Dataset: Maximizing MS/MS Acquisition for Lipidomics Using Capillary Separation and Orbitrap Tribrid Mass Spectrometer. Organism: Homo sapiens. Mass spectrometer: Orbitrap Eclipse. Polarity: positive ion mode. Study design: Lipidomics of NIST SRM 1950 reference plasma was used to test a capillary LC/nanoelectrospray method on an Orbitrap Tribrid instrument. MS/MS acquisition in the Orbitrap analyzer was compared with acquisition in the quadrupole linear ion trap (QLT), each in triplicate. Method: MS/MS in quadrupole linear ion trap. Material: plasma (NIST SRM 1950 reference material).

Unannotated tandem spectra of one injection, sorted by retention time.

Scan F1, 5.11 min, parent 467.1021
| m/z | rel. int. |
|---|---|
| 102.0550 | 68 |
| 166.1970 | 35 |
| 184.1850 | 100 |
| 262.9380 | 35 |
| 269.0230 | 51 |
| 285.2551 | 54 |
| 301.0381 | 29 |
| 325.8891 | 28 |
| 328.9310 | 35 |
| 330.7981 | 96 |
| 336.9090 | 32 |
| 341.0320 | 59 |
| 352.9250 | 34 |
| 385.3750 | 62 |
| 396.0490 | 59 |
| 399.2310 | 42 |
| 404.4540 | 29 |
| 411.1141 | 33 |

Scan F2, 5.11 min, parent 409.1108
| m/z | rel. int. |
|---|---|
| 90.9970 | 4 |
| 210.8071 | 7 |
| 228.9350 | 100 |
| 230.8330 | 4 |
| 271.0320 | 68 |
| 272.9420 | 50 |
| 294.7161 | 4 |
| 340.9050 | 20 |
| 349.0700 | 6 |
| 362.9710 | 6 |
| 373.0431 | 4 |
| 391.0331 | 6 |

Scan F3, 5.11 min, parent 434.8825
| m/z | rel. int. |
|---|---|
| 80.8810 | 11 |
| 90.9341 | 31 |
| 97.0100 | 9 |
| 98.9980 | 36 |
| 155.9670 | 12 |
| 220.8881 | 30 |
| 288.9860 | 13 |
| 300.8480 | 47 |
| 301.1790 | 44 |
| 313.0691 | 11 |
| 318.1960 | 12 |
| 318.9190 | 13 |
| 319.2490 | 10 |
| 323.0431 | 21 |
| 368.8270 | 100 |
| 390.8860 | 21 |
| 399.8841 | 13 |
| 418.7921 | 13 |

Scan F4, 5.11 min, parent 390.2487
| m/z | rel. int. |
|---|---|
| 74.9141 | 16 |
| 85.0430 | 23 |
| 96.9801 | 22 |
| 98.9850 | 20 |
| 102.0960 | 100 |
| 123.1590 | 62 |
| 188.9620 | 28 |
| 219.2581 | 19 |
| 224.0381 | 21 |
| 245.9851 | 31 |
| 249.1040 | 48 |
| 266.8970 | 21 |
| 284.1721 | 20 |
| 290.2540 | 56 |
| 300.2040 | 18 |
| 320.3680 | 16 |
| 355.1910 | 30 |
| 357.0100 | 22 |

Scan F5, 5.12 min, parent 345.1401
| m/z | rel. int. |
|---|---|
| 102.0910 | 6 |
| 204.0290 | 30 |
| 222.1181 | 100 |

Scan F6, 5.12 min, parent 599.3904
| m/z | rel. int. |
|---|---|
| 102.0911 | 31 |
| 123.1140 | 14 |
| 166.1340 | 9 |
| 184.1440 | 80 |
| 202.1531 | 8 |
| 216.1051 | 65 |
| 285.2020 | 6 |
| 298.2130 | 100 |
| 301.9640 | 10 |
| 385.2780 | 38 |
| 459.2090 | 8 |
| 467.3140 | 8 |
| 499.3600 | 27 |

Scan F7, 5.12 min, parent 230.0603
| m/z | rel. int. |
|---|---|
| 57.0491 | 12 |
| 70.0671 | 9 |
| 73.0671 | 11 |
| 86.1210 | 31 |
| 88.9340 | 60 |
| 100.0670 | 52 |
| 101.0201 | 46 |
| 109.1170 | 11 |
| 133.1731 | 9 |
| 148.1131 | 24 |
| 173.9931 | 27 |
| 183.9570 | 20 |
| 185.9920 | 33 |
| 192.0790 | 12 |
| 202.0141 | 100 |
| 203.9790 | 25 |
| 212.0410 | 68 |
| 220.0811 | 33 |

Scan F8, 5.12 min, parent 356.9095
| m/z | rel. int. |
|---|---|
| 73.0220 | 18 |
| 80.8830 | 11 |
| 91.0400 | 100 |
| 99.0671 | 6 |
| 123.0650 | 8 |
| 143.0090 | 7 |
| 158.8450 | 6 |
| 202.0900 | 12 |
| 216.0290 | 15 |
| 220.8620 | 86 |
| 234.0030 | 8 |
| 250.1270 | 8 |
| 270.7780 | 6 |
| 285.1400 | 6 |
| 286.9200 | 11 |
| 287.3061 | 8 |
| 288.9280 | 13 |
| 298.9651 | 10 |

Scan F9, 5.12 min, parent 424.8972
| m/z | rel. int. |
|---|---|
| 90.9390 | 55 |
| 99.0991 | 9 |
| 102.0240 | 10 |
| 164.0900 | 18 |
| 192.9070 | 7 |
| 220.8230 | 100 |
| 230.8840 | 6 |
| 288.8890 | 65 |
| 299.2861 | 6 |
| 302.2100 | 14 |
| 334.7430 | 9 |
| 356.7721 | 9 |
| 357.2570 | 7 |
| 366.7070 | 4 |
| 375.7831 | 7 |
| 378.6800 | 4 |
| 384.7170 | 21 |
| 385.2631 | 8 |

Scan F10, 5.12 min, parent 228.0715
| m/z | rel. int. |
|---|---|
| 54.9570 | 100 |
| 55.9851 | 54 |
| 56.9980 | 21 |
| 70.9961 | 11 |
| 72.9880 | 31 |
| 74.0770 | 10 |
| 83.0431 | 43 |
| 84.0900 | 58 |
| 85.0130 | 24 |
| 86.9350 | 20 |
| 88.0620 | 19 |
| 90.9970 | 25 |
| 95.0600 | 9 |
| 97.0740 | 9 |
| 128.1140 | 9 |
| 200.0660 | 37 |
| 210.1140 | 13 |
| 217.9641 | 12 |

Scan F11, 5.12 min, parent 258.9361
| m/z | rel. int. |
|---|---|
| 57.9510 | 17 |
| 80.9231 | 12 |
| 86.0740 | 17 |
| 94.9470 | 11 |
| 99.0960 | 12 |
| 111.0161 | 13 |
| 128.9851 | 36 |
| 141.9731 | 18 |
| 157.1941 | 14 |
| 158.9111 | 80 |
| 166.9500 | 35 |
| 175.1230 | 18 |
| 183.1330 | 15 |
| 184.8430 | 11 |
| 187.1690 | 11 |
| 212.9520 | 44 |
| 215.0491 | 100 |
| 231.1291 | 22 |

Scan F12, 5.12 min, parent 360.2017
| m/z | rel. int. |
|---|---|
| 72.9930 | 31 |
| 74.0120 | 7 |
| 80.9291 | 14 |
| 84.0260 | 9 |
| 90.9951 | 12 |
| 99.0220 | 49 |
| 100.1060 | 29 |
| 101.0700 | 17 |
| 102.1181 | 100 |
| 123.0420 | 13 |
| 141.9370 | 19 |
| 159.0041 | 19 |
| 163.0040 | 79 |
| 164.0461 | 17 |
| 176.2130 | 11 |
| 216.1300 | 51 |
| 260.2010 | 35 |
| 271.0240 | 14 |

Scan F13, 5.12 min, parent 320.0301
| m/z | rel. int. |
|---|---|
| 99.1030 | 30 |
| 101.8610 | 20 |
| 123.1010 | 63 |
| 139.8680 | 20 |
| 143.0000 | 35 |
| 163.9490 | 27 |
| 165.0570 | 25 |
| 176.0780 | 19 |
| 181.9891 | 21 |
| 197.0650 | 44 |
| 201.9060 | 30 |
| 224.0270 | 21 |
| 230.1281 | 42 |
| 237.1951 | 21 |
| 259.7301 | 19 |
| 291.9970 | 90 |
| 309.7471 | 22 |
| 320.0280 | 100 |

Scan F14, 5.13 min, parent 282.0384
| m/z | rel. int. |
|---|---|
| 54.9141 | 21 |
| 56.8890 | 24 |
| 72.9701 | 50 |
| 91.0651 | 26 |
| 101.0660 | 17 |
| 120.1410 | 16 |
| 142.0701 | 59 |
| 149.9720 | 55 |
| 168.8100 | 15 |
| 196.8920 | 29 |
| 199.8731 | 18 |
| 224.8971 | 17 |
| 240.0250 | 18 |
| 243.8400 | 35 |
| 246.7960 | 17 |
| 264.0510 | 30 |
| 266.0021 | 34 |
| 267.9011 | 100 |

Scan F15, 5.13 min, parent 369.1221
| m/z | rel. int. |
|---|---|
| 72.9850 | 68 |
| 74.0070 | 25 |
| 91.0490 | 86 |
| 101.1060 | 44 |
| 102.0320 | 34 |
| 111.0751 | 51 |
| 112.0250 | 28 |
| 122.9940 | 25 |
| 129.0390 | 77 |
| 146.9691 | 26 |
| 149.0591 | 23 |
| 149.9910 | 26 |
| 202.1000 | 24 |
| 216.1480 | 41 |
| 285.0481 | 33 |
| 285.9580 | 100 |
| 302.0450 | 36 |
| 356.0811 | 44 |

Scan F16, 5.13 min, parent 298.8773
| m/z | rel. int. |
|---|---|
| 57.0140 | 15 |
| 80.9380 | 18 |
| 90.9620 | 22 |
| 95.1180 | 9 |
| 98.9590 | 9 |
| 123.0511 | 11 |
| 168.8830 | 17 |
| 184.8741 | 9 |
| 227.1320 | 11 |
| 228.8150 | 8 |
| 229.1401 | 15 |
| 231.0571 | 61 |
| 240.8730 | 21 |
| 271.1480 | 19 |
| 280.7720 | 21 |
| 281.1121 | 100 |
| 282.9030 | 32 |
| 283.2630 | 17 |

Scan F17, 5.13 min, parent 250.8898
| m/z | rel. int. |
|---|---|
| 56.9780 | 13 |
| 58.8930 | 100 |
| 95.0831 | 14 |
| 98.9350 | 42 |
| 105.1451 | 5 |
| 120.1540 | 6 |
| 123.0970 | 5 |
| 145.0441 | 10 |
| 149.0110 | 50 |
| 153.0320 | 12 |
| 174.9230 | 9 |
| 177.0630 | 9 |
| 190.9990 | 6 |
| 222.8000 | 12 |
| 223.1430 | 14 |
| 228.0430 | 6 |
| 232.8930 | 12 |
| 233.2351 | 6 |

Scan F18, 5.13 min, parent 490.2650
| m/z | rel. int. |
|---|---|
| 73.0130 | 12 |
| 99.0170 | 59 |
| 102.1371 | 26 |
| 123.0170 | 37 |
| 206.1211 | 13 |
| 216.9241 | 13 |
| 246.0760 | 100 |
| 265.2500 | 18 |
| 343.6960 | 10 |
| 348.9510 | 26 |
| 350.1350 | 10 |
| 384.0740 | 11 |
| 389.9580 | 17 |
| 390.2730 | 17 |
| 401.7570 | 18 |
| 402.2451 | 10 |
| 419.9281 | 13 |
| 459.7260 | 12 |

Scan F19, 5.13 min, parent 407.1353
| m/z | rel. int. |
|---|---|
| 56.9151 | 40 |
| 102.0880 | 100 |
| 112.0991 | 44 |
| 123.1010 | 52 |
| 164.1420 | 57 |
| 165.8861 | 57 |
| 167.0030 | 79 |
| 171.9451 | 48 |
| 202.0680 | 55 |
| 215.7641 | 59 |
| 229.0590 | 56 |
| 271.8340 | 60 |
| 278.9310 | 40 |
| 285.9230 | 56 |
| 339.7601 | 51 |
| 357.7961 | 85 |
| 372.8980 | 34 |
| 390.4791 | 91 |

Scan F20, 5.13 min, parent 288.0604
| m/z | rel. int. |
|---|---|
| 54.9660 | 35 |
| 84.9100 | 38 |
| 99.0360 | 85 |
| 107.0680 | 64 |
| 109.0870 | 50 |
| 112.1461 | 33 |
| 119.0610 | 60 |
| 163.9730 | 100 |
| 164.9740 | 52 |
| 193.1400 | 31 |
| 203.8841 | 32 |
| 216.0550 | 38 |
| 224.9631 | 32 |
| 226.0380 | 40 |
| 233.9790 | 35 |
| 239.9200 | 39 |
| 244.1520 | 70 |
| 270.2920 | 31 |

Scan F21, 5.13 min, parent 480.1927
| m/z | rel. int. |
|---|---|
| 151.0360 | 29 |
| 223.0781 | 93 |
| 224.9910 | 57 |
| 225.9571 | 52 |
| 226.9531 | 29 |
| 241.0821 | 43 |
| 242.9760 | 30 |
| 299.0780 | 57 |
| 300.1190 | 63 |
| 301.0491 | 62 |
| 301.7621 | 44 |
| 302.9810 | 29 |
| 356.7751 | 47 |
| 370.7090 | 36 |
| 372.8740 | 100 |
| 373.2950 | 49 |
| 430.2591 | 28 |
| 445.1920 | 30 |

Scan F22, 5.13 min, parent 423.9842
| m/z | rel. int. |
|---|---|
| 99.0660 | 100 |
| 102.0680 | 21 |
| 123.0870 | 9 |
| 201.9271 | 6 |
| 282.9390 | 11 |
| 287.9741 | 5 |
| 300.8430 | 11 |
| 301.2110 | 7 |
| 306.0130 | 4 |
| 309.7031 | 7 |
| 327.8820 | 10 |
| 355.8090 | 10 |
| 361.4201 | 4 |
| 366.0360 | 4 |

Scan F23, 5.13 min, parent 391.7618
| m/z | rel. int. |
|---|---|
| 80.9231 | 63 |
| 84.0770 | 22 |
| 102.0990 | 75 |
| 123.1521 | 100 |
| 156.1731 | 18 |
| 184.2151 | 46 |
| 191.1950 | 20 |
| 202.0831 | 40 |
| 216.1120 | 32 |
| 217.0121 | 19 |
| 224.1900 | 29 |
| 233.9151 | 18 |
| 250.9321 | 17 |
| 284.7650 | 99 |
| 285.2560 | 32 |
| 291.0880 | 31 |
| 299.7080 | 17 |
| 323.9440 | 55 |

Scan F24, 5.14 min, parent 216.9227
| m/z | rel. int. |
|---|---|
| 54.9731 | 26 |
| 80.9901 | 16 |
| 83.0650 | 28 |
| 85.0600 | 4 |
| 89.0340 | 9 |
| 101.0760 | 20 |
| 111.0660 | 80 |
| 127.1280 | 11 |
| 129.0570 | 14 |
| 155.0710 | 100 |
| 173.0240 | 48 |
| 199.0760 | 5 |

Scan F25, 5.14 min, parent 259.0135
| m/z | rel. int. |
|---|---|
| 55.0170 | 15 |
| 83.0700 | 16 |
| 85.9191 | 18 |
| 95.1291 | 17 |
| 99.0140 | 29 |
| 101.0370 | 32 |
| 111.0740 | 19 |
| 129.0410 | 33 |
| 140.9570 | 18 |
| 156.9891 | 31 |
| 159.0050 | 88 |
| 166.9590 | 33 |
| 175.0831 | 16 |
| 197.1030 | 16 |
| 213.0330 | 44 |
| 215.0340 | 100 |
| 231.0721 | 21 |
| 241.1670 | 22 |

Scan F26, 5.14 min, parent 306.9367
| m/z | rel. int. |
|---|---|
| 57.0250 | 11 |
| 58.9491 | 7 |
| 80.9660 | 11 |
| 83.9960 | 7 |
| 90.8980 | 83 |
| 98.9791 | 10 |
| 99.9961 | 6 |
| 101.0260 | 7 |
| 102.1280 | 7 |
| 121.0890 | 11 |
| 149.0011 | 24 |
| 163.8171 | 6 |
| 165.9260 | 6 |
| 171.0091 | 100 |
| 200.8431 | 6 |
| 213.1050 | 9 |
| 247.1420 | 7 |
| 288.9570 | 9 |

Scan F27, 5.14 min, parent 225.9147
| m/z | rel. int. |
|---|---|
| 54.9160 | 4 |
| 84.9861 | 100 |
| 102.9260 | 16 |
| 107.0701 | 6 |
| 120.0080 | 7 |

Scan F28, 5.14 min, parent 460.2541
| m/z | rel. int. |
|---|---|
| 123.0630 | 24 |
| 149.0211 | 21 |
| 159.0051 | 18 |
| 167.0800 | 22 |
| 167.9700 | 14 |
| 216.1530 | 100 |
| 220.9160 | 15 |
| 221.9770 | 24 |
| 224.9630 | 31 |
| 225.9161 | 21 |
| 226.2500 | 16 |
| 238.9931 | 28 |
| 240.0511 | 26 |
| 246.0820 | 85 |
| 296.1650 | 11 |
| 299.1501 | 21 |
| 300.0730 | 15 |
| 360.2310 | 23 |

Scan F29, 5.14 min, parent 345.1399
| m/z | rel. int. |
|---|---|
| 81.0571 | 5 |
| 83.9950 | 5 |
| 87.0620 | 4 |
| 98.9970 | 6 |
| 102.0480 | 100 |
| 123.1581 | 23 |
| 144.9820 | 14 |
| 184.1271 | 7 |
| 188.9740 | 5 |
| 204.1040 | 7 |
| 205.0211 | 15 |
| 205.9540 | 11 |
| 222.0060 | 23 |
| 223.0190 | 35 |
| 246.0990 | 77 |

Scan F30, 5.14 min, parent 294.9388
| m/z | rel. int. |
|---|---|
| 73.0191 | 22 |
| 80.9910 | 6 |
| 91.0260 | 34 |
| 102.0541 | 6 |
| 123.0600 | 8 |
| 158.8990 | 6 |
| 202.0900 | 7 |
| 216.1071 | 5 |
| 225.0070 | 100 |
| 227.0260 | 18 |

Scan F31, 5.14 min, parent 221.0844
| m/z | rel. int. |
|---|---|
| 56.9380 | 5 |
| 72.9020 | 25 |
| 91.0530 | 21 |
| 93.0500 | 12 |
| 100.1010 | 8 |
| 149.0020 | 100 |
| 177.0450 | 8 |
| 178.9240 | 7 |
| 205.0710 | 29 |
| 208.9790 | 11 |

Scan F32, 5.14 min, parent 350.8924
| m/z | rel. int. |
|---|---|
| 80.9200 | 22 |
| 84.9961 | 14 |
| 90.9990 | 97 |
| 96.9881 | 15 |
| 101.0931 | 63 |
| 123.1470 | 32 |
| 158.9950 | 14 |
| 202.1321 | 73 |
| 202.9291 | 15 |
| 215.0000 | 37 |
| 228.0460 | 100 |
| 230.8130 | 14 |
| 232.8730 | 20 |
| 249.2710 | 13 |
| 282.8500 | 68 |
| 300.7071 | 27 |
| 323.1181 | 19 |
| 333.0031 | 14 |

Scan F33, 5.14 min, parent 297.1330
| m/z | rel. int. |
|---|---|
| 54.9100 | 14 |
| 56.9060 | 10 |
| 69.0160 | 6 |
| 72.9761 | 25 |
| 74.9870 | 4 |
| 81.0100 | 14 |
| 82.9270 | 5 |
| 85.0910 | 6 |
| 91.0151 | 23 |
| 92.0901 | 4 |
| 93.0610 | 8 |
| 225.0600 | 36 |
| 225.9790 | 18 |
| 227.0500 | 100 |
| 228.7850 | 6 |
| 229.1671 | 8 |
| 281.1100 | 8 |
| 282.9710 | 10 |

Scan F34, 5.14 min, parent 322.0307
| m/z | rel. int. |
|---|---|
| 56.9300 | 29 |
| 90.8871 | 28 |
| 98.9941 | 35 |
| 123.0490 | 85 |
| 143.0251 | 23 |
| 144.9830 | 36 |
| 158.9830 | 30 |
| 163.9590 | 100 |
| 193.1330 | 60 |
| 202.1580 | 68 |
| 208.8980 | 18 |
| 216.2540 | 29 |
| 225.9230 | 31 |
| 246.1501 | 25 |
| 260.1001 | 33 |
| 302.2261 | 32 |
| 303.8430 | 16 |
| 304.2731 | 21 |

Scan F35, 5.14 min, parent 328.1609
| m/z | rel. int. |
|---|---|
| 56.9040 | 6 |
| 72.9850 | 8 |
| 81.0720 | 6 |
| 84.0641 | 6 |
| 91.0450 | 7 |
| 98.9221 | 16 |
| 123.0950 | 17 |
| 143.0370 | 8 |
| 145.0460 | 8 |
| 184.0400 | 6 |
| 202.1050 | 21 |
| 216.0820 | 8 |
| 221.0260 | 69 |
| 225.0540 | 42 |
| 227.0630 | 8 |
| 239.0800 | 100 |
| 245.0350 | 6 |
| 251.9120 | 5 |

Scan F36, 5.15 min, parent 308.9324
| m/z | rel. int. |
|---|---|
| 56.9030 | 7 |
| 58.9621 | 100 |
| 90.9470 | 28 |
| 105.1120 | 9 |
| 117.1041 | 6 |
| 123.1121 | 15 |
| 172.9090 | 21 |
| 193.0810 | 4 |
| 230.8790 | 4 |
| 240.8811 | 8 |
| 270.9240 | 4 |
| 282.8640 | 4 |
| 289.1400 | 6 |
| 291.0041 | 8 |

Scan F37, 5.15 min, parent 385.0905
| m/z | rel. int. |
|---|---|
| 73.0350 | 12 |
| 102.1261 | 100 |
| 123.1320 | 25 |
| 149.0331 | 15 |
| 167.0011 | 14 |
| 184.1461 | 25 |
| 193.1021 | 12 |
| 202.0831 | 26 |
| 221.0901 | 30 |
| 225.0040 | 74 |
| 234.1840 | 20 |
| 239.0531 | 35 |
| 284.1730 | 11 |
| 284.7630 | 15 |
| 285.2510 | 13 |
| 299.0601 | 20 |
| 334.7640 | 40 |
| 335.3040 | 18 |

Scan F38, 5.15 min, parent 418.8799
| m/z | rel. int. |
|---|---|
| 56.9421 | 33 |
| 80.9420 | 16 |
| 85.0661 | 48 |
| 91.0010 | 81 |
| 148.9440 | 100 |
| 242.9021 | 12 |
| 252.8771 | 9 |
| 282.8521 | 39 |
| 283.2350 | 16 |
| 301.0700 | 10 |
| 304.7370 | 13 |
| 317.3070 | 9 |
| 332.7650 | 8 |
| 350.9100 | 29 |
| 368.8280 | 15 |
| 373.1591 | 11 |
| 376.8411 | 10 |
| 391.1200 | 11 |

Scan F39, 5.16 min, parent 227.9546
| m/z | rel. int. |
|---|---|
| 54.9741 | 100 |
| 55.9571 | 35 |
| 59.8980 | 6 |
| 72.9401 | 25 |
| 83.1190 | 37 |
| 84.0100 | 39 |
| 84.9900 | 14 |
| 86.9820 | 12 |
| 88.0731 | 7 |
| 91.0880 | 15 |
| 95.0781 | 8 |
| 99.0600 | 12 |
| 110.1041 | 6 |
| 145.0580 | 10 |
| 172.1710 | 8 |
| 200.1530 | 41 |
| 209.9711 | 10 |
| 218.2250 | 6 |

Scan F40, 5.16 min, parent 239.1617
| m/z | rel. int. |
|---|---|
| 56.9200 | 12 |
| 68.9940 | 5 |
| 72.9540 | 42 |
| 89.0010 | 22 |
| 91.0080 | 74 |
| 95.1181 | 9 |
| 105.0751 | 26 |
| 109.0290 | 5 |
| 123.0011 | 10 |
| 125.1530 | 5 |
| 133.1030 | 9 |
| 136.9520 | 7 |
| 162.8310 | 6 |
| 165.0610 | 5 |
| 171.0620 | 6 |
| 203.0741 | 6 |
| 210.9271 | 7 |
| 221.0571 | 100 |

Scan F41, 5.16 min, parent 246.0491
| m/z | rel. int. |
|---|---|
| 69.0820 | 47 |
| 72.9900 | 17 |
| 83.0520 | 12 |
| 84.0070 | 41 |
| 97.0330 | 15 |
| 98.9800 | 41 |
| 101.0870 | 30 |
| 102.0511 | 47 |
| 115.0300 | 100 |
| 145.9810 | 17 |
| 162.0700 | 22 |
| 164.0020 | 71 |
| 188.8760 | 12 |
| 201.9621 | 28 |
| 204.0071 | 33 |
| 204.9471 | 49 |
| 221.8980 | 13 |
| 222.9540 | 22 |

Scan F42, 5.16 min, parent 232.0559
| m/z | rel. int. |
|---|---|
| 54.9330 | 14 |
| 56.9890 | 6 |
| 86.0801 | 9 |
| 90.9760 | 7 |
| 99.0010 | 9 |
| 99.9631 | 7 |
| 147.9560 | 7 |
| 149.9920 | 20 |
| 174.1080 | 6 |
| 190.8840 | 6 |
| 194.0640 | 13 |
| 202.0511 | 6 |
| 204.0450 | 100 |
| 206.0970 | 30 |
| 209.0760 | 8 |
| 211.9170 | 6 |
| 221.8820 | 11 |
| 230.0331 | 9 |

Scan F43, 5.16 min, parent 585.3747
| m/z | rel. int. |
|---|---|
| 84.0530 | 13 |
| 102.0661 | 92 |
| 123.1460 | 31 |
| 166.2180 | 14 |
| 183.8670 | 5 |
| 184.2220 | 82 |
| 202.1000 | 65 |
| 245.8821 | 8 |
| 284.1230 | 100 |
| 301.9521 | 11 |
| 302.2841 | 7 |
| 316.8210 | 4 |
| 323.3060 | 6 |
| 385.1901 | 49 |
| 449.2421 | 5 |
| 467.1880 | 7 |
| 485.1130 | 25 |
| 485.4400 | 22 |

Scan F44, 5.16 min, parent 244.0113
| m/z | rel. int. |
|---|---|
| 54.9551 | 63 |
| 56.9740 | 21 |
| 62.0481 | 15 |
| 72.9460 | 21 |
| 80.9470 | 17 |
| 83.0311 | 87 |
| 84.9230 | 100 |
| 102.0551 | 84 |
| 102.9731 | 34 |
| 123.0930 | 32 |
| 124.1040 | 16 |
| 144.1001 | 24 |
| 159.9081 | 15 |
| 164.0880 | 70 |
| 202.0760 | 22 |
| 203.0960 | 13 |
| 225.8640 | 14 |
| 226.1980 | 17 |

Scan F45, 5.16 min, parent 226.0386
| m/z | rel. int. |
|---|---|
| 54.9631 | 100 |
| 72.9850 | 20 |
| 83.0331 | 56 |
| 84.9130 | 13 |
| 90.9631 | 61 |

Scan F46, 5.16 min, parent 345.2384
| m/z | rel. int. |
|---|---|
| 102.1320 | 9 |
| 204.0240 | 28 |
| 222.0470 | 100 |

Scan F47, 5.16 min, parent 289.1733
| m/z | rel. int. |
|---|---|
| 90.9510 | 100 |
| 99.0330 | 9 |
| 147.9840 | 12 |
| 166.0340 | 10 |
| 220.8890 | 19 |
| 271.1340 | 5 |

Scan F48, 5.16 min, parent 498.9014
| m/z | rel. int. |
|---|---|
| 84.0140 | 6 |
| 90.8600 | 28 |
| 158.9400 | 49 |
| 202.1060 | 24 |
| 216.0980 | 45 |
| 226.9480 | 100 |
| 250.0310 | 7 |
| 284.8260 | 37 |
| 291.2890 | 25 |
| 294.8080 | 14 |
| 304.8520 | 7 |
| 363.0980 | 6 |
| 370.6851 | 7 |
| 372.9850 | 5 |
| 391.8150 | 60 |
| 430.6731 | 14 |
| 453.0831 | 5 |
| 485.3910 | 6 |

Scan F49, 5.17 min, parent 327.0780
| m/z | rel. int. |
|---|---|
| 56.9580 | 11 |
| 57.9480 | 7 |
| 81.0990 | 6 |
| 84.0950 | 10 |
| 91.0110 | 7 |
| 98.9721 | 18 |
| 123.0811 | 18 |
| 143.0481 | 10 |
| 144.8970 | 8 |
| 164.0230 | 13 |
| 164.9580 | 5 |
| 187.1530 | 6 |
| 202.1131 | 15 |
| 216.1650 | 7 |
| 221.0150 | 84 |
| 225.0170 | 39 |
| 228.2370 | 5 |
| 239.0430 | 100 |

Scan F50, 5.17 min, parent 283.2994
| m/z | rel. int. |
|---|---|
| 54.9771 | 12 |
| 142.0220 | 100 |

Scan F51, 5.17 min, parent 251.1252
| m/z | rel. int. |
|---|---|
| 56.9770 | 9 |
| 58.9621 | 100 |
| 95.0900 | 11 |
| 98.9621 | 23 |
| 120.1100 | 10 |
| 148.9220 | 20 |
| 152.9621 | 6 |
| 194.8891 | 4 |
| 222.9900 | 11 |
| 233.1160 | 11 |

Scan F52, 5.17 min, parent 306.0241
| m/z | rel. int. |
|---|---|
| 57.0731 | 14 |
| 73.0040 | 7 |
| 90.8741 | 5 |
| 99.0540 | 61 |
| 112.9530 | 6 |
| 114.9310 | 4 |
| 163.9450 | 74 |
| 164.9681 | 100 |
| 169.9641 | 4 |
| 176.0470 | 6 |
| 182.8770 | 35 |
| 200.9421 | 9 |
| 202.0840 | 5 |
| 278.9090 | 5 |
| 288.1540 | 5 |

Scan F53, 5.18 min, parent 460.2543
| m/z | rel. int. |
|---|---|
| 90.9560 | 40 |
| 148.9080 | 73 |
| 150.0320 | 32 |
| 150.9830 | 30 |
| 166.9361 | 76 |
| 168.9460 | 38 |
| 216.1410 | 58 |
| 216.9370 | 43 |
| 221.0340 | 63 |
| 223.2160 | 36 |
| 224.8870 | 53 |
| 226.1420 | 30 |
| 226.9780 | 100 |
| 239.1670 | 32 |
| 241.0141 | 82 |
| 247.1161 | 46 |
| 296.9500 | 29 |
| 301.0590 | 71 |

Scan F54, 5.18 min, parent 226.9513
| m/z | rel. int. |
|---|---|
| 54.9271 | 100 |
| 73.0171 | 21 |
| 83.1021 | 48 |
| 84.9430 | 15 |
| 90.9690 | 62 |

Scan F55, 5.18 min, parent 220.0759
| m/z | rel. int. |
|---|---|
| 95.0710 | 11 |
| 96.1150 | 10 |
| 142.0660 | 6 |
| 201.9670 | 100 |

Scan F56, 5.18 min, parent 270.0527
| m/z | rel. int. |
|---|---|
| 55.9080 | 20 |
| 57.0661 | 30 |
| 70.9660 | 8 |
| 81.0100 | 7 |
| 83.9881 | 10 |
| 89.0160 | 6 |
| 97.1210 | 8 |
| 98.0080 | 6 |
| 99.0171 | 100 |
| 100.0301 | 75 |
| 134.1600 | 11 |
| 158.1170 | 17 |
| 164.0800 | 95 |
| 194.1101 | 6 |
| 197.9950 | 7 |
| 199.8451 | 8 |
| 212.0611 | 6 |
| 252.1821 | 7 |

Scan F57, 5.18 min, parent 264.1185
| m/z | rel. int. |
|---|---|
| 123.0880 | 7 |
| 144.0871 | 9 |
| 201.9700 | 5 |
| 204.0160 | 50 |
| 206.0070 | 9 |
| 208.1610 | 4 |
| 222.0610 | 100 |
| 246.2130 | 5 |
| 264.1151 | 41 |

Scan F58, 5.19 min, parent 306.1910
| m/z | rel. int. |
|---|---|
| 91.0390 | 5 |
| 99.0380 | 100 |
| 143.1451 | 8 |
| 145.0900 | 5 |
| 164.0161 | 85 |
| 165.1541 | 82 |
| 182.9720 | 40 |
| 200.8190 | 8 |
| 201.1391 | 5 |
| 223.9031 | 6 |
| 228.0061 | 4 |

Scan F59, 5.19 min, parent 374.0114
| m/z | rel. int. |
|---|---|
| 73.1010 | 22 |
| 74.0331 | 15 |
| 90.9581 | 100 |
| 123.0310 | 22 |
| 132.9910 | 14 |
| 163.8670 | 33 |
| 215.9361 | 26 |
| 231.9650 | 15 |
| 232.9161 | 46 |
| 250.9550 | 87 |
| 273.9331 | 22 |
| 285.8750 | 40 |
| 288.1221 | 41 |
| 289.8900 | 16 |
| 301.8090 | 35 |
| 305.8340 | 24 |
| 315.2030 | 14 |
| 355.9940 | 46 |

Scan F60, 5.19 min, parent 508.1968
| m/z | rel. int. |
|---|---|
| 177.0471 | 7 |
| 199.1711 | 7 |
| 202.0590 | 5 |
| 223.8841 | 4 |
| 225.9960 | 42 |
| 226.8871 | 6 |
| 243.9690 | 100 |
| 367.0160 | 9 |
| 384.7010 | 5 |
| 446.2560 | 5 |
| 475.6851 | 7 |
| 490.9120 | 5 |
